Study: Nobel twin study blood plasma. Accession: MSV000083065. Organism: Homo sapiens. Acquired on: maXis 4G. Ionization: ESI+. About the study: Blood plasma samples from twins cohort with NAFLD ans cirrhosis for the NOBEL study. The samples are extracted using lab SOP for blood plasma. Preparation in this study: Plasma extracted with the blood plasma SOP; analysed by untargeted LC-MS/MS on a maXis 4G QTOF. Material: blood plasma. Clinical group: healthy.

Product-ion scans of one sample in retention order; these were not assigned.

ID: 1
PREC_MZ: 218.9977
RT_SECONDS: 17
mz	Abundance
203.0244	12
179.0763	7
177.0423	14
163.0061	9
162.0287	74
160.9980	12
160.0156	65
159.0491	13
158.9418	9
151.0890	6
144.0827	12
100.9795	7
91.9711	11
90.9642	45
85.0177	54
82.9333	100
80.9377	19
75.0246	8

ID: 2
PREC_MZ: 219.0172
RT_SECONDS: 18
mz	Abundance
219.0183	13
217.0968	9
203.0420	32
202.0557	10
178.0529	8
177.0536	19
174.0811	9
164.0213	14
162.0452	42
160.0572	15
159.0537	28
156.0624	16
131.0807	8
111.0937	9
90.9739	9
90.0505	10
85.0245	100
84.0429	20

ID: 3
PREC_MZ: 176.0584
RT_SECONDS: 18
mz	Abundance
176.0587	100
165.0012	2
159.0695	29
158.0862	7
153.0387	2
131.0982	2
130.0924	12
130.0252	2
118.0810	12
118.0548	2
117.0685	4
117.0449	3
116.0661	33
114.0988	2
114.0682	2
114.0496	2
113.0678	8
83.0258	2

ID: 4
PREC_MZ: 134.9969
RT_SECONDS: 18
mz	Abundance
134.9977	100
119.0111	3
117.0297	6
116.0296	9
91.0493	4
89.9847	1
88.0981	9
87.0948	7
86.0936	11
86.0577	4
75.0678	4

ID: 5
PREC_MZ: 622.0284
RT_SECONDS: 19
mz	Abundance
622.0278	100
558.0186	5
540.0068	9
475.9955	3
455.9832	4
331.9551	6
289.9438	4
267.9412	4
258.8173	7
245.9363	3
228.9148	3
214.0056	6
210.0514	9
203.0538	12
176.0663	4
162.0527	6
96.9218	4
80.9471	4

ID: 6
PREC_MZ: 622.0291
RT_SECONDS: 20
mz	Abundance
622.0303	100
558.0147	3
540.0031	11
475.9954	3
393.9673	2
331.9552	3
290.9239	3
269.9366	3
258.8211	4
256.8241	3
227.9261	3
214.0085	3
210.0508	7
203.0534	14
176.0654	7
162.0495	3
150.9772	3
135.0033	5

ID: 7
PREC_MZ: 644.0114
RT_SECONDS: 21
mz	Abundance
644.0119	100
359.0374	2
346.0386	2
293.9876	2
226.0459	4
221.0208	2
214.0043	2
210.0476	3
204.0621	3
203.0528	22
177.0265	3
176.0645	13
174.0155	3
168.9841	2
164.9183	3
162.0518	2
154.0851	3
135.0020	3

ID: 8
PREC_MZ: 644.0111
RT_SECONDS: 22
mz	Abundance
644.0115	100
359.0410	2
338.1239	1
325.0197	1
271.9646	2
226.0468	5
214.0064	2
210.0492	3
204.0645	3
203.0534	15
194.0262	2
191.0407	3
176.0641	5
164.9201	2
162.0443	2
154.9707	2
135.0030	3
80.9469	2

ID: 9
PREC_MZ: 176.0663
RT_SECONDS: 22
mz	Abundance
176.0657	100
159.0747	10
159.0147	2
158.0912	7
157.0990	2
118.0873	9
116.0716	12
116.0391	2
113.0697	8
113.0084	1
112.0738	2
84.9594	2
83.0226	2

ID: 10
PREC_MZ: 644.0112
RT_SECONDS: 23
mz	Abundance
644.0118	100
346.0416	2
338.9199	1
338.1179	1
302.1143	1
282.8388	2
274.7909	1
252.9198	1
234.9790	2
226.0461	2
210.0555	1
204.0641	3
203.0510	11
194.0187	1
176.0645	5
164.9193	2
162.0500	1
135.0026	3

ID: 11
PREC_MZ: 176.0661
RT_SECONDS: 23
mz	Abundance
176.0670	100
159.0752	10
158.0886	3
146.9980	2
131.1006	2
131.0196	2
129.0177	3
128.9933	2
118.0850	4
116.0703	7
114.0353	1
113.0686	2
112.0769	2
105.0036	1
100.9935	3
99.0404	3
84.9576	2

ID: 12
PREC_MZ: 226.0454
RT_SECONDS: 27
mz	Abundance
226.0454	100
191.0810	4
166.0868	35
165.0593	4
164.9127	9
161.0963	4
142.0850	3
134.9537	3
131.0502	7
129.0531	5
120.0779	11
116.9934	4
114.0630	4
104.9887	7
104.9279	3
96.9237	4
87.0493	4
80.9479	7

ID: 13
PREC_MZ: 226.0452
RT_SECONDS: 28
mz	Abundance
226.0464	100
205.0052	6
181.1365	4
169.0871	5
167.0923	6
166.0888	10
165.9899	5
164.9215	17
159.9653	4
147.8516	5
147.0075	4
141.9567	5
129.9539	6
120.0801	12
104.9944	15
87.0306	7
84.9615	5
84.0816	5

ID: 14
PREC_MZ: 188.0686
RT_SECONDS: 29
mz	Abundance
188.0725	100
165.0599	15
144.1112	31
144.0010	14
142.1205	18
138.0745	6
137.0574	8
136.9625	15
129.0560	19
118.0640	15
84.9592	12
83.0236	32

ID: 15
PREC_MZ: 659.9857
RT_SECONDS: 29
mz	Abundance
456.8318	19
446.8258	19
324.1018	18
315.9583	23
312.9668	22
300.9839	18
226.0440	39
213.0000	28
204.0598	34
203.0553	100
198.8616	26
191.0764	21
176.0657	89
164.9208	41
138.9072	17
117.9929	18
96.9229	19
80.9502	31

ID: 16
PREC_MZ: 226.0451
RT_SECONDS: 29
mz	Abundance
226.0473	100
193.1273	7
191.0782	4
169.0334	5
167.0006	4
166.0889	19
164.9210	5
159.9773	4
142.0850	4
139.1568	5
132.0616	5
129.0528	4
121.0841	7
120.0822	25
114.0677	5
112.0515	9
96.9272	6
80.9468	4

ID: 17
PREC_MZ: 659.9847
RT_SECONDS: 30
mz	Abundance
528.9994	14
498.1150	15
448.9147	16
421.9615	15
367.1216	15
359.1287	21
356.9583	24
303.9362	15
258.9877	16
234.9787	27
231.0871	14
226.0427	30
215.0072	16
204.0702	29
203.0543	100
184.9848	15
176.0651	84
174.0134	17

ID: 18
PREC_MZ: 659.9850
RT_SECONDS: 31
mz	Abundance
537.8910	14
496.0045	14
452.0425	13
427.0262	15
416.8093	14
405.9764	19
316.1362	16
250.0523	13
231.0842	20
226.0467	45
210.0519	28
203.0529	67
191.0816	24
188.0700	13
176.0663	100
159.0303	19
155.0838	16
154.0833	22

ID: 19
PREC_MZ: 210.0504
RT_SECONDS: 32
mz	Abundance
210.0513	100
192.0699	21
181.0300	6
174.0534	6
157.0148	8
146.0640	7
144.9596	6
136.9605	6
132.1031	83
127.0262	7
126.9953	5
121.0143	5
120.0441	13
95.0694	5
94.0669	7
86.0964	19
84.9588	5
80.9610	7

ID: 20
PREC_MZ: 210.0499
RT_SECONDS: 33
mz	Abundance
210.0497	91
192.0654	18
174.0680	9
164.0681	8
163.0797	8
163.0029	9
150.9724	7
150.0536	7
149.0185	21
145.0514	10
137.0772	7
136.0781	19
132.1011	100
120.0493	19
94.0650	22
88.9481	7
86.0918	22
84.9578	7

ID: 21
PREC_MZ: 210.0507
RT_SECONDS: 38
mz	Abundance
210.0511	100
193.0713	10
192.0663	38
177.0605	8
167.1124	7
163.0884	12
163.0281	7
146.0603	11
136.0749	12
132.1252	9
132.1028	88
132.0455	6
120.0433	6
110.9847	9
105.0563	7
94.0635	17
91.0383	6
86.0960	29

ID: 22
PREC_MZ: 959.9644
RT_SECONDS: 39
mz	Abundance
957.9698	19
922.0060	17
699.4915	13
670.9925	13
606.1848	17
597.9379	24
592.9896	17
525.0559	17
469.0338	13
409.8247	14
401.9090	14
341.2886	13
312.0445	13
231.0595	13
226.0450	16
210.0493	27
203.0495	100
176.0653	38

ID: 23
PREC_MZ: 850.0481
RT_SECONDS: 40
mz	Abundance
850.0403	14
809.0043	43
808.0049	100
807.9470	10
575.4780	8
497.9633	8
399.0823	8
299.9767	8
294.9962	8
291.9792	10
256.8222	8
236.9765	9
227.9227	11
210.0491	17
203.0522	22
188.0692	9
175.9973	8
165.0075	8

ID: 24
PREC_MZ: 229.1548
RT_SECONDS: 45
mz	Abundance
229.1524	100
220.1077	5
212.1316	8
200.9247	6
188.0862	5
185.0345	8
174.9746	8
169.0654	8
165.9650	7
143.0007	12
141.9600	8
131.9242	4
124.0776	12
120.0833	10
114.0611	7
100.9942	6
93.0720	6
86.0977	6

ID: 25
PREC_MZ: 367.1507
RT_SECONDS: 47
mz	Abundance
360.2478	13
349.1432	44
339.2261	15
305.2545	16
304.1369	14
291.1869	13
276.1115	16
205.0954	16
203.0539	34
203.0239	13
201.8553	14
188.0713	100
184.1635	14
166.0735	17
159.0965	18
156.0235	16
146.0924	20
118.0615	14

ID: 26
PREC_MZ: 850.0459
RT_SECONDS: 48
mz	Abundance
850.0507	20
809.0063	11
808.0018	100
807.7236	6
628.4267	6
523.1473	6
393.9182	6
353.9166	6
321.9230	7
316.1427	9
245.9378	7
230.9277	6
227.9241	7
212.9176	10
203.0525	19
167.9368	5
133.0437	6
96.0029	5

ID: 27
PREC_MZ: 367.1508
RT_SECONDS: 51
mz	Abundance
367.1540	47
349.1419	100
339.2122	16
305.2496	24
265.0066	16
256.0506	15
249.0614	16
247.1172	21
229.0640	19
229.0526	18
203.0535	78
188.0730	34
168.9763	18
166.0827	15
156.0779	19
151.1494	15
143.1034	14
143.0712	29

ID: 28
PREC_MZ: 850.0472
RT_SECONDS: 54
mz	Abundance
808.9968	30
808.0017	100
675.9727	15
655.9733	11
645.0139	10
622.1193	10
583.9719	29
543.9822	15
271.9353	11
247.9167	11
247.8730	17
245.9319	17
243.0498	10
231.0657	13
218.9672	12
203.0538	26
176.0629	11
173.0103	12

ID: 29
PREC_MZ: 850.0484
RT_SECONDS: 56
mz	Abundance
850.0390	8
810.9593	7
809.0126	15
807.9982	100
807.9140	8
709.0504	8
678.0349	9
675.9939	9
650.4889	8
644.9255	7
370.9716	7
299.9306	9
276.9423	7
246.9181	14
210.9655	9
148.1144	8
146.0609	7
80.9474	7

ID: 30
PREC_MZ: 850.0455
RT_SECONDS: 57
mz	Abundance
850.0396	31
809.0067	21
808.0040	100
807.9435	14
805.4229	9
673.9702	9
646.0145	9
632.6364	9
505.0174	9
490.9831	9
488.0731	13
451.9544	18
432.0965	10
347.9231	9
319.9353	14
299.9222	9
258.8031	9
227.0850	14

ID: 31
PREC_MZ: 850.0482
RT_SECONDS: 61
mz	Abundance
850.0517	27
810.0315	8
809.0154	11
808.0010	100
679.0167	7
501.8869	10
495.2219	6
471.9599	10
319.9298	9
257.9823	14
249.0637	7
227.0800	22
210.0460	8
189.0789	8
188.0695	9
187.0105	7
173.9984	7
120.0048	7

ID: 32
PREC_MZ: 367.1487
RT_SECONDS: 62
mz	Abundance
367.1536	50
350.1427	26
339.2264	23
332.1110	30
303.1358	30
271.0980	21
250.0880	19
229.0989	43
217.0102	19
205.1218	20
203.0531	30
195.0903	20
188.0730	100
166.0644	20
160.0753	19
146.0613	30
129.0745	23
118.0620	33

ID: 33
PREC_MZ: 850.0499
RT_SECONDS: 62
mz	Abundance
850.0475	11
809.0020	23
808.0018	100
694.0037	5
675.9840	7
675.9530	7
572.0985	7
563.9637	10
556.1090	6
543.9572	5
419.0639	5
257.9753	7
248.9195	7
227.0788	6
205.0921	9
188.0705	6
175.9881	10
135.0228	7

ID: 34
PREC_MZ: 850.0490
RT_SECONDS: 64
mz	Abundance
850.0565	10
809.9987	6
808.9924	13
807.9979	100
807.9053	10
806.6277	7
720.0812	6
587.0015	7
584.9642	6
463.9736	7
419.0084	6
414.0295	6
248.9174	6
245.9429	8
228.9147	11
227.0847	13
188.0678	9
154.9973	8

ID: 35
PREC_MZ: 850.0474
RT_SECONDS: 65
mz	Abundance
850.0519	20
810.0408	9
808.9694	19
808.8764	9
807.9995	100
677.9727	13
676.9835	10
667.9461	9
562.0038	14
533.4033	12
429.1205	9
414.0132	11
319.9352	19
312.9588	9
228.0837	9
227.0759	14
214.9608	10
212.9053	9

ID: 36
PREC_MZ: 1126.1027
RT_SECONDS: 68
mz	Abundance
944.9867	6
943.9876	15
923.0123	13
922.0176	20
921.9598	5
686.1575	6
677.9848	5
618.3120	8
209.0959	16
206.1042	12
205.0957	79
203.0576	11
192.0637	6
189.0756	7
188.0718	100
146.0602	22
144.0794	9
120.0831	5

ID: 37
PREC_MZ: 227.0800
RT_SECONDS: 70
mz	Abundance
227.0764	12
223.0514	3
211.0969	3
196.1144	2
193.0371	3
181.9506	3
168.0950	2
167.1463	3
167.0918	5
166.0860	79
149.0579	4
149.0123	3
134.9407	3
128.9464	3
121.8717	2
121.0701	2
120.0809	100
84.9620	2

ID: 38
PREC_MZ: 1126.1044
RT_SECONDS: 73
mz	Abundance
986.6618	5
957.9899	5
944.0012	8
923.0145	8
922.0513	16
922.0060	26
789.9881	12
685.8128	6
545.9443	6
249.0654	10
206.1058	8
205.0977	99
203.0527	27
189.0740	17
188.0709	100
147.0567	9
146.0644	24
132.0811	10

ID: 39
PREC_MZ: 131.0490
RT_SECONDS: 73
mz	Abundance
131.0498	47
119.0547	5
105.9602	4
104.0570	12
103.0552	100
102.9722	10
89.9421	5
88.9535	5
87.0907	4
86.0955	26
84.9604	10

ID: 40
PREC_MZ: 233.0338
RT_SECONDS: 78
mz	Abundance
233.0339	33
215.0776	16
195.0920	18
193.0011	18
190.9638	58
189.0326	30
181.0309	20
173.0872	17
162.0090	35
160.9157	20
157.9664	19
144.9546	24
125.9880	42
113.9655	19
101.9704	16
101.0584	23
100.9684	26
84.9599	100

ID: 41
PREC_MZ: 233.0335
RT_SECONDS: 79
mz	Abundance
190.9641	46
189.0099	15
187.0247	28
186.1090	15
181.0390	34
174.9940	17
171.9881	17
163.0330	24
144.9992	18
144.9563	46
143.9952	23
131.9344	15
125.9867	37
102.0558	19
95.0124	15
86.9522	15
85.0303	52
84.9598	100

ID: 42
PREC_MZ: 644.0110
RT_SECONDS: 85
mz	Abundance
644.0146	100
583.6422	6
554.0783	5
529.0454	6
439.0184	5
434.9767	5
424.0121	5
378.9247	6
357.9322	6
349.2628	6
347.0799	5
294.9913	7
284.0532	6
261.0573	5
247.0171	4
227.0826	11
198.8966	7
190.0210	5

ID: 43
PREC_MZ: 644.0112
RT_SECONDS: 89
mz	Abundance
644.0110	100
620.8141	6
550.9377	7
522.5623	6
520.0283	8
487.0254	7
476.9895	7
476.9205	9
422.0748	7
415.0295	11
382.8849	9
373.9247	6
255.9596	8
249.0583	8
194.0219	8
158.9564	7
156.0392	6
144.8853	7

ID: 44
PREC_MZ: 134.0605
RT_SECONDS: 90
mz	Abundance
134.0606	100
79.0537	16

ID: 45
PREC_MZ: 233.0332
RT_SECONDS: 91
mz	Abundance
233.0355	9
208.9711	22
207.0194	10
191.9643	14
190.9614	14
169.0874	11
162.9976	8
162.9668	17
161.9876	9
143.9983	9
125.9799	8
125.1160	9
120.0733	11
111.9255	10
90.9457	8
86.9682	10
85.0280	20
84.9605	100

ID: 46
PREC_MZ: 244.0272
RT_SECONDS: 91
mz	Abundance
226.0190	13
200.1278	24
198.1183	16
184.0700	15
183.0644	8
182.8993	14
179.0250	18
175.9765	9
159.9778	17
152.0299	20
146.0668	17
132.0654	100
120.0798	13
114.0645	63
112.9567	13
111.9811	12
84.9588	15
81.0709	6

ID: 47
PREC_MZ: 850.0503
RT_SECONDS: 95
mz	Abundance
809.2024	7
808.9988	16
808.0010	100
783.0906	5
696.9863	6
675.9958	7
663.0760	6
601.0775	6
521.0156	7
514.6547	5
501.0071	7
362.0651	5
356.9179	7
299.9300	11
268.8333	5
246.9171	5
241.9504	5
129.0533	8

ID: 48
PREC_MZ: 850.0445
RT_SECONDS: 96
mz	Abundance
850.0422	12
809.0028	27
807.9997	100
701.8041	10
675.9836	22
622.0276	9
583.9691	11
486.8244	9
327.3631	9
315.9361	9
256.9644	11
254.9778	8
248.9147	9
232.9195	13
228.0869	10
227.0831	17
211.9450	9
182.9672	11

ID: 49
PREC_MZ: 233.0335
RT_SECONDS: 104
mz	Abundance
233.0348	31
223.0527	23
214.9839	20
211.1271	17
198.0835	19
188.0864	25
181.0184	18
163.0289	19
158.9796	33
145.0152	16
144.9572	17
144.1028	30
129.0792	17
125.9861	30
114.9634	18
87.9230	24
85.0285	75
84.9597	100

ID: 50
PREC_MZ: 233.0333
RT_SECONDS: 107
mz	Abundance
213.9708	16
211.0570	16
205.0411	25
197.0039	18
194.0888	16
193.0287	16
188.0760	45
186.0994	26
174.9857	18
163.1105	18
162.9716	25
141.0217	32
138.9883	18
132.9740	18
119.0193	18
89.9612	18
85.0273	100
84.9579	48

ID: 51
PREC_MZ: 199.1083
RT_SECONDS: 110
mz	Abundance
199.1081	100
194.9926	10
181.0987	15
176.9882	7
169.9559	11
147.0889	9
142.9556	9
137.0743	12
136.9318	10
123.1152	7
121.0734	11
117.9441	11
117.9341	12
95.0854	12
88.9323	9
85.0290	10

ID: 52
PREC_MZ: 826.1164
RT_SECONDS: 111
mz	Abundance
644.0201	7
623.0368	17
622.0310	100
621.9662	5
595.0303	6
558.0146	5
548.2598	5
540.0170	6
393.9738	11
287.9541	7
227.0694	5
208.9617	5
205.0965	52
204.9736	7
189.0710	6
188.0708	34
147.0631	5
146.0603	11

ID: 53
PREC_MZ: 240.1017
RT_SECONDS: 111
mz	Abundance
240.1016	100
223.0856	8
191.0711	9
186.0078	6
185.9219	5
180.9884	7
180.0694	10
177.9855	6
176.9829	11
166.0748	6
149.9588	7
141.9628	5
135.8728	9
114.9839	6
113.9611	5
106.0343	7
105.0319	5
97.9934	7

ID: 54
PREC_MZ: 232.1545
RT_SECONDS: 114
mz	Abundance
232.1568	100
223.0485	12
221.0071	7
205.9909	7
187.0270	7
185.1206	7
173.0826	43
168.0537	6
151.0567	7
144.1059	7
143.0345	12
140.1103	9
125.9864	12
123.8951	8
123.0148	7
115.0523	6
85.0294	98
84.9611	17

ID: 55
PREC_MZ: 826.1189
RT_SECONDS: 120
mz	Abundance
648.0576	5
624.0353	4
623.0314	23
622.0316	100
558.0355	7
467.5561	4
455.9946	7
411.9713	4
409.1718	5
393.9777	8
230.9273	4
229.9217	11
227.9933	4
227.0830	5
207.0931	4
205.0971	40
188.0716	43
144.0801	7

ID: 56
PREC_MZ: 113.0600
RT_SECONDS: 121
mz	Abundance
113.0570	100
95.0494	37
88.9997	12

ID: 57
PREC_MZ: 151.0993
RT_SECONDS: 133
mz	Abundance
151.0990	100
138.1393	4
138.0305	8
137.9149	3
136.0748	79
132.0849	8
128.0254	6
127.0354	8
122.0950	12
122.0197	7
115.0250	6
107.0840	5
104.0515	6
91.0560	3

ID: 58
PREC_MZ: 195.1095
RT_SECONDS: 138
mz	Abundance
193.0854	100
188.9283	67
179.0016	51
172.0826	67
154.9656	51
153.0513	53
141.0221	47
139.8252	49
138.0606	78
134.0974	80
119.9442	22
106.9959	65
105.0355	64
98.0617	44

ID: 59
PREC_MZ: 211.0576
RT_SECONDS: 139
mz	Abundance
211.0583	100
202.0400	14
195.1168	22
180.0632	10
177.0438	9
154.0430	9
151.0948	10
148.1105	9
140.0874	10
136.0807	10
133.0219	11
125.0516	12
121.0635	10
117.0579	14
113.9880	10
108.0813	9
89.0566	13
84.9600	15

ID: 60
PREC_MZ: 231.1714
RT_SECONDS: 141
mz	Abundance
231.1709	100
214.9921	16
188.0892	23
184.1007	15
162.0094	16
161.0126	21
160.0696	15
152.0922	18
145.0774	15
140.1051	16
136.0767	15
132.1022	16
130.0650	18
117.0600	17
109.0988	14
102.0537	15
100.0267	24
86.0977	18

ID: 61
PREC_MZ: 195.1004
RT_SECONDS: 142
mz	Abundance
195.0976	100
179.1152	17
173.0100	13
172.9827	12
165.0727	12
164.0316	15
163.0515	13
157.0088	13
154.0355	13
153.9541	17
150.9617	18
137.0253	13
135.0849	15
135.0428	54
130.0539	16
124.1111	13
105.0315	15
98.0582	15

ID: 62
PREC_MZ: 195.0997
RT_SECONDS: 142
mz	Abundance
195.1018	100
189.1282	20
181.0500	33
177.0297	25
170.9767	23
169.1303	25
162.0261	16
159.9945	24
153.1049	22
153.0583	28
135.0455	15
133.0326	23
109.9575	25
105.0321	29
98.0586	26

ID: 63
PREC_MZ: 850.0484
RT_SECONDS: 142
mz	Abundance
809.0021	36
808.0026	100
655.5987	10
641.4803	11
631.5794	10
608.0522	13
539.9999	10
434.9885	10
398.0737	10
327.0634	17
319.9506	13
311.0395	10
309.0813	16
260.9885	11
243.9441	16
227.9251	11
197.1257	10
171.9957	12

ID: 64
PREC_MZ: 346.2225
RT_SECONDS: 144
mz	Abundance
346.2269	100
327.1941	14
319.1617	20
287.1006	20
259.9964	15
245.1290	16
231.0815	15
211.0935	14
207.0270	17
206.0463	29
202.9642	14
182.0322	17
181.9887	17
143.0060	14
102.0930	43
98.0964	18
86.0974	19
85.0864	13

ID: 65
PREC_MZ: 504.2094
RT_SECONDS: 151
mz	Abundance
504.2165	91
486.1973	26
385.1755	19
384.1655	100
366.1632	23
324.1584	14
263.0250	14
259.0806	18
226.9778	20
197.0069	15
195.0857	27
189.0414	14
174.0210	14
163.0081	14
152.0849	63
147.0653	15
124.0868	24
110.0738	23

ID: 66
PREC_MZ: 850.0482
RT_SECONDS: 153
mz	Abundance
850.0511	13
810.0096	13
808.9893	41
807.9971	100
675.9769	15
472.9950	15
451.9540	10
442.9799	12
441.9930	14
426.0396	10
361.9260	10
259.0775	10
255.1265	13
248.9137	12
247.9388	12
242.0329	12
214.9837	10
172.1044	11

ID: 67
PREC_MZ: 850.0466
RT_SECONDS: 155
mz	Abundance
850.0355	10
809.0238	27
808.0073	100
706.5606	9
639.9178	10
564.9681	8
491.5235	9
448.0787	9
334.1431	11
319.9368	11
319.1316	8
299.9252	14
298.0361	8
255.0775	9
232.9814	11
206.9703	8
171.1018	8
171.0711	8

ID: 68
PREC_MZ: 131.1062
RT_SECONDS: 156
mz	Abundance
131.1044	18
86.0980	23
84.0828	33
84.0447	100

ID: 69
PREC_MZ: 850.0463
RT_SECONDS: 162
mz	Abundance
850.0461	16
809.9977	11
809.0018	20
807.9991	100
757.3906	7
693.9932	7
675.9561	8
626.3032	8
474.0118	10
439.1836	9
431.9438	7
421.0124	9
302.9494	7
249.9076	8
232.9829	40
232.0955	7
219.1051	8
208.0219	7

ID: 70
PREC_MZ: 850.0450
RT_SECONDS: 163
mz	Abundance
810.0047	8
809.0057	13
808.0052	100
675.9881	9
573.2780	5
561.9880	6
545.0223	5
477.1567	7
339.9359	6
337.0970	6
319.9289	7
281.1062	5
276.1808	6
266.1195	5
263.0223	5
233.9830	7
232.9841	16
227.9254	6

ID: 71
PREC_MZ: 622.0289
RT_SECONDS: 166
mz	Abundance
622.0286	100
558.0154	2
540.0049	10
477.9917	5
475.9912	3
455.9902	2
415.9700	2
413.9770	2
393.9708	4
351.9583	3
329.9621	2
289.9419	3
287.9495	3
269.9360	3
267.9414	2
245.9364	4
243.9400	3
228.9111	2

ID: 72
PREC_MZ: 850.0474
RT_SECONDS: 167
mz	Abundance
850.0571	18
808.9854	11
808.5100	11
808.0035	100
675.9857	16
603.0016	12
544.2525	11
527.1227	11
472.9401	11
433.7015	15
424.0803	10
391.1528	13
319.9321	10
317.0349	12
254.9584	11
248.9150	17
234.9271	13
195.1094	16

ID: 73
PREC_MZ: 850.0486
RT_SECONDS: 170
mz	Abundance
850.0558	45
825.8083	22
808.9982	40
808.0714	21
808.0081	100
675.9827	38
563.9713	23
543.9603	22
473.1247	17
451.9428	27
449.2691	23
429.9321	20
399.9639	21
348.9748	17
301.0740	60
299.9352	25
271.1182	21
116.0692	17

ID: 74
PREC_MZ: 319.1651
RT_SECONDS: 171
mz	Abundance
317.1636	13
301.1161	24
266.0626	13
221.0428	17
211.1221	14
203.0557	13
203.0327	13
177.0293	16
176.0741	14
171.1191	13
169.0910	16
163.0660	13
136.0771	12
130.0661	100
121.0504	12
107.0868	15
94.0315	13
85.0307	19
